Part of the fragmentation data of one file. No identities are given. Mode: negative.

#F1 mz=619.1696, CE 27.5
m/z: 79.9562 rel: 2
m/z: 96.9589 rel: 100
m/z: 125.0234 rel: 2
m/z: 169.0134 rel: 3

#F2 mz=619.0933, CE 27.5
m/z: 108.0205 rel: 19
m/z: 109.0285 rel: 9
m/z: 123.0078 rel: 10
m/z: 125.0234 rel: 25
m/z: 151.0025 rel: 7
m/z: 152.0107 rel: 22
m/z: 153.0186 rel: 8
m/z: 169.0134 rel: 40
m/z: 313.0569 rel: 11
m/z: 315.0725 rel: 15
m/z: 423.0926 rel: 13
m/z: 467.0805 rel: 100
m/z: 468.0846 rel: 12
m/z: 619.0928 rel: 10

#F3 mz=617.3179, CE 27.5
m/z: 59.0125 rel: 3
m/z: 71.0125 rel: 4
m/z: 83.0489 rel: 3
m/z: 89.0232 rel: 2
m/z: 101.0233 rel: 3
m/z: 163.1118 rel: 3
m/z: 165.1274 rel: 2
m/z: 171.1018 rel: 100
m/z: 172.1053 rel: 5
m/z: 209.1177 rel: 88
m/z: 210.1208 rel: 5
m/z: 227.1284 rel: 11
m/z: 235.0818 rel: 3
m/z: 253.0927 rel: 8

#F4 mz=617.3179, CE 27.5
m/z: 59.0125 rel: 100
m/z: 71.0126 rel: 5
m/z: 96.9588 rel: 3
m/z: 101.0232 rel: 2
m/z: 107.0127 rel: 3
m/z: 125.0233 rel: 10
m/z: 161.0444 rel: 4
m/z: 167.0706 rel: 8
m/z: 169.0134 rel: 15
m/z: 300.0287 rel: 3
m/z: 301.0001 rel: 3
m/z: 301.0361 rel: 3
m/z: 313.0562 rel: 4
m/z: 465.0670 rel: 18

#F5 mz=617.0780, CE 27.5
m/z: 107.0126 rel: 29
m/z: 125.0234 rel: 54
m/z: 139.0027 rel: 25
m/z: 151.0027 rel: 68
m/z: 153.0184 rel: 26
m/z: 169.0134 rel: 65
m/z: 178.9979 rel: 75
m/z: 243.0298 rel: 21
m/z: 271.0246 rel: 50
m/z: 300.0276 rel: 43
m/z: 300.9988 rel: 59
m/z: 301.0345 rel: 48
m/z: 315.0147 rel: 58
m/z: 333.0253 rel: 100

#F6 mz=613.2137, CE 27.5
m/z: 59.0124 rel: 2
m/z: 60.9918 rel: 9
m/z: 71.0125 rel: 2
m/z: 88.9868 rel: 62
m/z: 107.0126 rel: 2
m/z: 123.0077 rel: 10
m/z: 125.0232 rel: 10
m/z: 139.0032 rel: 3
m/z: 151.0027 rel: 9
m/z: 168.0052 rel: 3
m/z: 169.0135 rel: 17
m/z: 523.2183 rel: 100
m/z: 524.2212 rel: 16

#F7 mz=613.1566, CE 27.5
m/z: 59.0125 rel: 6
m/z: 61.9870 rel: 2
m/z: 71.0126 rel: 3
m/z: 169.0131 rel: 2
m/z: 200.0112 rel: 2
m/z: 216.0056 rel: 4
m/z: 242.9932 rel: 2
m/z: 244.0012 rel: 3
m/z: 270.9880 rel: 2
m/z: 299.9911 rel: 100
m/z: 300.9984 rel: 52
m/z: 302.0023 rel: 4
m/z: 463.0507 rel: 2
m/z: 613.1561 rel: 54

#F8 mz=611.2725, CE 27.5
m/z: 59.0125 rel: 2
m/z: 78.9578 rel: 73
m/z: 79.9561 rel: 4
m/z: 96.9589 rel: 84
m/z: 96.9684 rel: 100
m/z: 98.0237 rel: 2
m/z: 253.0940 rel: 2
m/z: 277.2172 rel: 15
m/z: 333.0515 rel: 2
m/z: 351.0602 rel: 5

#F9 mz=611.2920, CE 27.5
m/z: 59.0125 rel: 100
m/z: 71.0125 rel: 41
m/z: 73.0282 rel: 12
m/z: 85.0282 rel: 19
m/z: 89.0233 rel: 15
m/z: 99.0075 rel: 5
m/z: 101.0232 rel: 27
m/z: 113.0234 rel: 20
m/z: 161.0446 rel: 22
m/z: 169.0130 rel: 8
m/z: 300.9986 rel: 8
m/z: 389.2184 rel: 26
m/z: 551.2712 rel: 59
m/z: 552.2769 rel: 11

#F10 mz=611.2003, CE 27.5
m/z: 59.0125 rel: 8
m/z: 60.9918 rel: 18
m/z: 88.9868 rel: 83
m/z: 125.0234 rel: 28
m/z: 168.0054 rel: 11
m/z: 169.0134 rel: 46
m/z: 211.0242 rel: 51
m/z: 255.0295 rel: 10
m/z: 271.0459 rel: 100
m/z: 285.0395 rel: 26
m/z: 286.0435 rel: 16
m/z: 287.0462 rel: 10
m/z: 331.0674 rel: 30
m/z: 521.2033 rel: 43

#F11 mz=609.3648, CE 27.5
m/z: 59.0124 rel: 6
m/z: 99.0802 rel: 4
m/z: 139.0753 rel: 13
m/z: 157.0862 rel: 100
m/z: 158.0893 rel: 5
m/z: 167.1070 rel: 35
m/z: 215.2021 rel: 4
m/z: 215.8366 rel: 4
m/z: 300.0277 rel: 4
m/z: 333.9988 rel: 3
m/z: 337.1411 rel: 4
m/z: 534.7690 rel: 4

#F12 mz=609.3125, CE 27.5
m/z: 59.0125 rel: 34
m/z: 71.0126 rel: 26
m/z: 85.0283 rel: 9
m/z: 88.9868 rel: 11
m/z: 89.0232 rel: 12
m/z: 101.0232 rel: 18
m/z: 113.0234 rel: 9
m/z: 151.0029 rel: 13
m/z: 255.0301 rel: 7
m/z: 271.0243 rel: 13
m/z: 300.0272 rel: 19
m/z: 301.0348 rel: 21
m/z: 447.2598 rel: 21
m/z: 609.3113 rel: 100

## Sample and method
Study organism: Triadica sebifera
MS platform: Q Exactive
Project: Reference metabolome of Triadica sebifera, several tissues, redundant spectra removed
